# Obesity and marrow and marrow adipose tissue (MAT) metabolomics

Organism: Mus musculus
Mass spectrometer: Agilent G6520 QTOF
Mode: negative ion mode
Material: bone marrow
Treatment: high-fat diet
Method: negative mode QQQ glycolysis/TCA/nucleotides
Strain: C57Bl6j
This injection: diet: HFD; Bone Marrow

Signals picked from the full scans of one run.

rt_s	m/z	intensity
423	1085.553	1.5e3
423	1126.859	1.4e3
423	653.523	1.3e3
423	1048.251	1.3e3
424	969.304	5.6e3
424	1001.281	4.4e3
424	96.922	4.0e3
424	739.463	3.3e3
424	858.377	3.0e3
424	1055.248	2.5e3
424	270.974	1.9e3
424	1068.897	1.8e3
424	918.333	1.5e3
424	1083.227	1.5e3
424	511.745	1.4e3
424	1069.566	1.3e3
424	119.046	1.2e3
425	767.446	6.2e3
425	850.389	6.0e3
425	212.840	5.5e3
425	1058.240	4.4e3
425	508.625	3.5e3
425	1106.870	1.8e3
425	1066.236	1.7e3
425	709.485	1.6e3
425	1125.530	1.6e3
425	626.541	1.6e3
426	940.325	5.2e3
426	732.473	4.1e3
426	1118.200	3.3e3
426	1143.182	3.3e3
426	1149.176	2.9e3
426	938.327	2.8e3
426	887.435	2.4e3
426	788.437	2.2e3
426	1120.197	2.0e3
426	917.336	1.4e3
427	884.363	5.4e3
427	382.723	5.2e3
427	997.288	3.5e3
427	617.554	3.5e3
427	645.536	2.2e3
427	1112.205	1.5e3
427	1108.208	1.5e3
427	1084.888	1.3e3
428	942.322	5.4e3
428	1147.177	4.5e3
428	591.570	3.0e3
428	684.499	2.3e3
428	1092.212	2.2e3
428	1106.212	1.8e3
428	1152.169	1.5e3
428	1008.274	1.3e3
428	1065.569	1.3e3
429	1144.181	5.6e3
429	966.307	4.9e3
429	939.327	4.2e3
429	937.332	1.8e3
429	1121.224	1.3e3
430	735.470	5.8e3
430	855.382	5.4e3
430	1002.278	3.4e3
430	589.573	3.3e3
430	1114.203	2.8e3
430	742.458	2.1e3
430	706.491	2.1e3
430	1126.195	2.0e3
430	1107.539	1.7e3
430	1089.547	1.4e3
430	1070.231	1.3e3
431	590.572	3.4e3
431	769.443	2.8e3
431	652.525	2.6e3
431	1113.218	2.1e3
431	1033.255	1.9e3
431	1054.246	1.8e3
431	1145.510	1.7e3
431	860.374	1.6e3
431	1141.189	1.5e3
432	448.670	5.9e3
432	1090.215	4.6e3
432	1084.224	4.1e3
432	1031.258	3.2e3
432	208.934	2.0e3
432	849.392	1.7e3
432	1151.174	1.5e3
432	1124.862	1.5e3
432	1104.860	1.3e3
433	1086.221	6.1e3
433	763.452	4.6e3
433	821.411	3.4e3
433	996.287	2.4e3
433	592.569	2.2e3
433	1036.248	2.0e3
433	820.411	2.0e3
433	1066.902	1.9e3
434	941.325	5.7e3
434	826.403	5.3e3
434	651.527	4.5e3
434	791.439	2.5e3
434	1172.162	1.7e3
434	964.311	1.6e3
434	272.003	1.5e3
434	629.658	1.4e3
434	687.618	1.4e3
435	1116.201	3.9e3
435	915.339	3.3e3
435	1088.879	1.7e3
436	768.444	4.9e3
436	189.028	3.6e3
436	1034.251	3.6e3
436	1174.160	2.5e3
436	520.269	2.0e3
436	1127.528	1.6e3
436	214.837	1.6e3
436	593.567	1.5e3
437	822.409	5.5e3
437	998.284	4.6e3
437	74.025	4.5e3
437	161.994	2.9e3
437	1177.162	2.2e3
437	828.401	2.1e3
437	1128.191	1.4e3
437	453.786	1.3e3
437	587.576	1.2e3
438	624.544	3.9e3
438	802.414	3.0e3
438	879.370	2.6e3
438	1025.266	1.9e3
439	916.337	2.9e3
439	1067.568	1.6e3
439	210.931	1.3e3
440	388.714	6.1e3
440	270.970	1.6e3
440	129.038	1.6e3
441	395.828	1.2e3
442	588.575	2.1e3
442	496.270	1.9e3
442	653.524	1.4e3
443	857.381	2.3e3
443	705.492	1.7e3
443	1178.157	1.4e3
444	210.935	1.4e3
444	1122.197	1.2e3
445	707.489	2.4e3
445	878.372	1.3e3
446	566.584	5.9e3
447	332.752	2.2e3
447	888.357	1.4e3
447	576.568	1.3e3
448	568.581	2.1e3
448	1022.269	1.5e3
448	134.911	1.3e3
448	1063.240	1.2e3
450	1124.192	1.4e3
451	274.793	3.3e3
451	978.289	1.4e3
451	804.411	1.4e3
451	1106.872	1.4e3
452	302.043	2.0e3
452	808.404	1.3e3
453	1119.203	2.3e3
453	888.502	1.9e3
454	480.798	1.5e3
454	248.045	1.3e3
455	1094.210	1.5e3
455	251.103	1.2e3
457	812.408	1.2e3
458	155.064	3.0e3
459	812.400	1.6e3
460	172.958	1.9e3
460	154.945	1.5e3
460	810.402	1.4e3
460	221.092	1.3e3
461	946.318	1.5e3
462	270.974	2.7e3
463	114.021	3.9e3
463	258.922	1.7e3
464	272.006	2.3e3
465	208.934	2.6e3
465	198.955	2.0e3
466	129.037	1.9e3
466	236.079	1.5e3
467	261.058	2.0e3
467	329.961	1.4e3
467	1062.240	1.3e3
468	270.977	6.4e3
468	272.003	3.1e3
468	269.981	2.0e3
468	251.106	1.6e3
468	383.117	1.5e3
469	187.108	6.3e3
469	278.116	5.7e3
469	217.120	4.2e3
469	244.130	3.2e3
469	258.145	2.1e3
469	890.502	2.0e3
469	202.052	1.7e3
469	714.629	1.4e3
469	886.505	1.4e3
469	544.304	1.3e3
469	1178.154	1.2e3
470	838.403	6.3e3
470	212.022	4.7e3
470	350.111	3.9e3
470	358.001	2.3e3
470	892.498	1.8e3
470	88.041	1.8e3
470	538.756	1.7e3
470	422.838	1.6e3
470	540.753	1.5e3
470	445.872	1.3e3
470	482.796	1.3e3
470	1124.333	1.2e3
471	146.047	5.2e3
471	248.839	3.6e3
471	119.038	3.1e3
471	115.022	2.9e3
471	116.035	2.0e3
472	250.836	4.7e3
472	226.925	4.1e3
472	129.029	3.9e3
472	316.809	3.9e3
472	137.036	2.0e3
473	258.850	5.6e3
473	193.010	5.1e3
473	256.852	4.8e3
473	89.025	3.9e3
473	422.773	2.6e3
473	111.009	2.5e3
473	296.845	2.3e3
473	298.843	2.3e3
473	161.996	1.8e3
473	461.252	1.6e3
473	446.819	1.4e3
474	418.070	2.7e3
474	402.812	2.4e3
474	526.743	2.1e3
474	468.109	2.0e3
475	185.996	4.1e3
475	444.822	1.6e3
475	585.343	1.5e3
475	566.776	1.5e3
476	282.894	2.9e3
476	150.018	2.8e3
476	576.751	2.7e3
476	176.045	2.5e3
476	364.895	2.1e3
476	532.816	1.6e3
476	904.617	1.5e3
476	210.039	1.5e3
477	354.864	2.1e3
477	614.742	2.1e3
477	526.905	1.7e3
477	790.672	1.5e3
477	830.669	1.5e3
477	272.011	1.4e3
477	948.607	1.4e3
477	1174.503	1.3e3
477	878.665	1.3e3
477	875.657	1.2e3
478	280.897	3.9e3
478	402.891	2.6e3
478	444.902	2.1e3
478	296.927	1.9e3
478	247.984	1.8e3
478	976.614	1.7e3
478	864.688	1.7e3
478	298.925	1.6e3
478	896.632	1.5e3
478	706.740	1.4e3
479	362.899	3.2e3
479	280.977	3.0e3
479	844.646	2.1e3
479	600.785	1.8e3
479	444.983	1.8e3
479	964.651	1.3e3
480	952.603	2.3e3
480	682.721	2.3e3
480	664.749	2.2e3
480	182.924	1.7e3
480	446.898	1.7e3
480	888.643	1.6e3
480	889.656	1.5e3
480	992.603	1.5e3
480	732.703	1.5e3
480	1082.588	1.4e3
480	782.691	1.4e3
480	640.798	1.4e3
480	926.646	1.3e3
480	1100.566	1.3e3
480	847.658	1.2e3
481	622.756	3.4e3
481	574.750	2.6e3
481	874.670	2.4e3
481	428.933	2.4e3
481	954.603	1.8e3
481	848.641	1.8e3
481	1010.576	1.8e3
481	895.639	1.7e3
481	866.655	1.7e3
481	486.892	1.6e3
481	510.848	1.6e3
481	1006.594	1.5e3
481	852.676	1.3e3
482	662.762	3.3e3
482	680.715	2.5e3
482	952.612	2.3e3
482	1164.530	2.0e3
482	886.642	1.8e3
482	817.678	1.6e3
482	686.790	1.5e3
482	1060.576	1.5e3
482	648.793	1.4e3
482	977.614	1.2e3
483	468.861	3.4e3
483	892.658	2.5e3
483	484.895	2.2e3
483	680.783	1.9e3
483	411.990	1.8e3
483	656.907	1.7e3
483	1178.545	1.5e3
483	919.643	1.4e3
483	1026.599	1.3e3
484	722.711	2.4e3
484	598.792	2.4e3
484	470.860	2.0e3
484	616.740	2.0e3
484	988.644	1.8e3
484	936.638	1.8e3
484	162.962	1.7e3
484	211.002	1.7e3
484	1056.581	1.6e3
484	760.716	1.5e3
484	900.636	1.5e3
484	156.965	1.5e3
484	1146.559	1.4e3
484	835.682	1.3e3
485	306.938	3.9e3
485	402.976	3.3e3
485	768.721	2.6e3
485	624.753	2.6e3
485	720.724	2.3e3
485	830.680	1.8e3
485	869.655	1.7e3
485	1024.608	1.6e3
485	143.020	1.5e3
485	944.633	1.5e3
485	1116.539	1.5e3
485	807.692	1.5e3
485	885.666	1.4e3
485	848.658	1.4e3
485	734.790	1.3e3
485	566.904	1.3e3
486	846.639	2.6e3
486	574.823	2.4e3
486	858.716	2.4e3
486	831.685	1.7e3
486	576.910	1.4e3
486	1172.522	1.3e3
487	532.901	3.3e3
487	966.642	1.6e3
487	842.653	1.6e3
487	917.646	1.4e3
487	720.859	1.4e3
487	779.699	1.3e3
488	362.980	3.3e3
488	786.690	2.3e3
488	346.021	1.7e3
488	542.832	1.7e3
488	943.632	1.6e3
488	947.620	1.6e3
488	822.682	1.5e3
488	1184.546	1.5e3
488	759.700	1.5e3
488	1160.547	1.4e3
488	760.701	1.3e3
488	772.728	1.3e3
488	1051.602	1.2e3
489	224.935	3.3e3
489	940.653	2.2e3
489	918.645	2.1e3
489	770.720	2.1e3
489	253.217	2.1e3
489	1036.618	1.5e3
489	638.822	1.5e3
489	1163.539	1.5e3
489	451.978	1.4e3
489	1128.601	1.3e3
489	634.706	1.3e3
490	826.693	2.3e3
490	322.969	2.2e3
490	614.774	1.7e3
490	832.685	1.5e3
490	974.630	1.5e3
490	951.609	1.4e3
491	622.828	3.5e3
491	388.941	3.1e3
491	864.698	2.6e3
491	704.814	2.3e3
